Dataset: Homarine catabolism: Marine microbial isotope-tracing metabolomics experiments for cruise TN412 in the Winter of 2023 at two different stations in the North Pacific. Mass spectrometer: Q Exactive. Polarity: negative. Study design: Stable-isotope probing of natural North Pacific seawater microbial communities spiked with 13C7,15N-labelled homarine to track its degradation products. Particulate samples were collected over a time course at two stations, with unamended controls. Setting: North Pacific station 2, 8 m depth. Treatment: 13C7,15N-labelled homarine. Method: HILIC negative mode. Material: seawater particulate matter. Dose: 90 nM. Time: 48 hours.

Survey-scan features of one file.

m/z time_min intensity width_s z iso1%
210.059 15.73 9.7e4 23 - -
112.998 15.75 5.8e4 47 - -
93.020 15.75 5.4e4 10 - -
201.089 15.75 5.2e4 37 - -
215.094 15.75 5.2e4 8 - -
115.014 15.77 1.0e5 13 - -
97.003 15.77 8.5e4 39 - -
154.061 15.77 7.3e4 22 - -
145.040 15.77 4.5e4 6 - -
215.068 15.77 4.1e4 12 - -
195.931 15.77 4.1e4 11 - -
140.965 15.78 1.6e5 24 - -
141.030 15.78 5.9e4 60 - -
64.018 15.78 3.9e4 7 - -
61.036 15.80 1.0e5 27 - -
192.910 15.80 5.2e4 9 - -
153.030 15.80 4.2e4 12 - -
117.020 15.81 1.5e5 4 - -
137.054 15.81 8.3e4 14 - -
188.094 15.81 6.8e4 47 - -
128.034 15.81 6.3e4 4 - -
124.014 15.81 5.9e4 36 - -
252.921 15.81 5.2e4 30 - -
156.041 15.81 4.4e4 7 - -
77.013 15.81 4.1e4 8 - -
126.019 15.81 4.0e4 15 - -
163.051 15.81 4.0e4 8 - -
171.138 15.81 3.9e4 10 - -
244.084 15.81 3.9e4 22 - -
163.070 15.83 4.1e4 17 - -
267.100 15.84 4.1e4 27 - -
61.003 15.86 1.5e5 6 - -
92.049 15.86 1.1e5 136 - -
194.930 15.86 1.0e5 36 - -
64.005 15.88 6.3e4 10 - -
123.038 15.88 5.3e4 35 - -
83.032 15.88 5.2e4 14 - -
141.020 15.88 4.9e4 17 - -
188.083 15.88 4.3e4 9 - -
174.041 15.88 3.9e4 6 - -
